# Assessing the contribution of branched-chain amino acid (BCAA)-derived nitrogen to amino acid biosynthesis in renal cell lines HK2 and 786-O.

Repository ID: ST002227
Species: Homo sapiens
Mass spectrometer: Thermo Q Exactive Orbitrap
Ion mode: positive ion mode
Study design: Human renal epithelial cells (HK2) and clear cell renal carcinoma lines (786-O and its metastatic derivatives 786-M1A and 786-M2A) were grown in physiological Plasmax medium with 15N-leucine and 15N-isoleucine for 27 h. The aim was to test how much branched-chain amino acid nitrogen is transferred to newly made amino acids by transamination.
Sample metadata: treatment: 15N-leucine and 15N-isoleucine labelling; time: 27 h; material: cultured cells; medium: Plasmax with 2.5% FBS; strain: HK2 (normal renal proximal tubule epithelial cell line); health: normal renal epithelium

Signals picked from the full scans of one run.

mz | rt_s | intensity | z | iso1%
445.163 | 677 | 3.0e6 | 1 | 20
185.070 | 677 | 2.2e6 | - | -
101.071 | 678 | 1.6e6 | - | -
284.031 | 680 | 1.7e6 | - | -
124.087 | 680 | 1.5e6 | - | -
98.984 | 680 | 1.2e6 | - | -
100.112 | 681 | 2.2e7 | 1 | 8
184.048 | 681 | 2.1e6 | - | -
234.076 | 692 | 3.6e7 | 1 | 7
489.113 | 692 | 4.6e6 | 1 | 18
203.052 | 692 | 1.3e6 | - | -
216.066 | 693 | 2.6e6 | 1 | 11
183.110 | 693 | 2.1e6 | - | -
399.143 | 696 | 2.0e7 | - | -
400.140 | 696 | 3.3e6 | - | -
146.980 | 696 | 2.6e6 | - | -
161.128 | 697 | 1.5e6 | 1 | 12
104.070 | 698 | 8.2e6 | - | -
204.086 | 698 | 1.9e6 | 1 | 11
367.138 | 698 | 1.6e6 | 1 | 14
184.046 | 698 | 1.5e6 | - | -
262.049 | 700 | 2.9e7 | 1 | 4
608.086 | 700 | 4.3e6 | 1 | 30
395.107 | 700 | 1.9e6 | 1 | 15
395.159 | 700 | 1.5e6 | 1 | 14
212.042 | 701 | 9.6e7 | 1 | 5
290.019 | 701 | 1.9e6 | - | -
184.066 | 701 | 1.8e6 | - | -
423.077 | 701 | 1.5e6 | - | -
234.024 | 702 | 3.3e6 | 1 | 5
216.013 | 702 | 2.1e6 | - | -
340.026 | 702 | 1.4e6 | 1 | 6
132.076 | 703 | 4.4e7 | 1 | 5
258.109 | 703 | 1.0e7 | - | -
104.070 | 703 | 9.9e6 | - | -
162.112 | 703 | 5.7e6 | - | -
130.049 | 703 | 1.4e6 | - | -
114.066 | 703 | 1.3e6 | - | -
118.086 | 703 | 1.2e6 | - | -
104.107 | 706 | 1.7e7 | - | -
104.070 | 710 | 7.2e6 | - | -
83.060 | 711 | 1.5e6 | - | -
104.107 | 715 | 5.4e7 | 1 | 5
335.072 | 716 | 2.5e6 | 1 | 9
111.066 | 718 | 1.5e6 | - | -
101.071 | 718 | 1.2e6 | - | -
131.117 | 722 | 4.6e6 | 1 | 7
261.120 | 722 | 1.2e6 | 1 | 15
114.091 | 725 | 2.7e6 | - | -
265.111 | 725 | 2.6e6 | 1 | 12
263.123 | 725 | 1.4e6 | - | -
308.090 | 726 | 4.6e6 | 1 | 8
142.026 | 727 | 2.7e6 | 1 | 4
223.074 | 728 | 2.3e6 | 1 | 9
83.060 | 737 | 1.3e6 | - | -
144.982 | 742 | 2.8e7 | 1 | 4
124.086 | 742 | 1.3e6 | - | -
428.035 | 745 | 2.1e6 | - | -
584.086 | 748 | 2.4e6 | 1 | 22
405.008 | 748 | 1.6e6 | - | -
422.034 | 748 | 1.4e6 | 1 | 13
239.138 | 750 | 3.9e6 | 1 | 13
288.252 | 750 | 1.3e6 | - | -
618.694 | 763 | 3.1e6 | - | -
706.649 | 763 | 1.6e6 | - | -
706.507 | 763 | 1.3e6 | - | -
618.569 | 765 | 3.0e6 | 1 | 7
618.819 | 765 | 2.7e6 | 1 | 4
618.444 | 765 | 2.4e6 | 2 | 95
618.320 | 765 | 2.0e6 | 1 | 24
618.195 | 765 | 1.8e6 | - | -
617.945 | 765 | 1.7e6 | - | -
706.935 | 765 | 1.6e6 | 1 | 10
707.077 | 765 | 1.5e6 | - | -
707.220 | 765 | 1.5e6 | - | -
617.820 | 765 | 1.3e6 | - | -
618.071 | 766 | 1.8e6 | - | -
242.641 | 768 | 3.6e6 | 2 | 21
277.102 | 768 | 2.8e6 | 1 | 9
706.792 | 770 | 1.7e6 | 1 | 13
707.363 | 770 | 1.2e6 | - | -
306.094 | 771 | 2.9e6 | 1 | 11
305.097 | 772 | 1.2e7 | 1 | 8
327.078 | 772 | 3.2e6 | 1 | 5
148.060 | 772 | 3.1e6 | 1 | 6
619.069 | 772 | 1.5e6 | - | -
710.359 | 790 | 1.7e6 | - | -
710.644 | 791 | 1.7e6 | - | -
710.074 | 793 | 1.8e6 | - | -
710.502 | 793 | 1.6e6 | - | -
709.931 | 795 | 1.6e6 | - | -
710.217 | 795 | 1.5e6 | 1 | 49
710.930 | 795 | 1.3e6 | 1 | 16
710.787 | 796 | 1.5e6 | 1 | 16
621.316 | 796 | 1.2e6 | - | -
111.116 | 799 | 2.0e6 | - | -
709.788 | 799 | 1.4e6 | - | -
508.001 | 800 | 4.2e6 | 1 | 24
203.149 | 804 | 2.3e6 | 1 | 9
100.112 | 827 | 2.9e6 | - | -
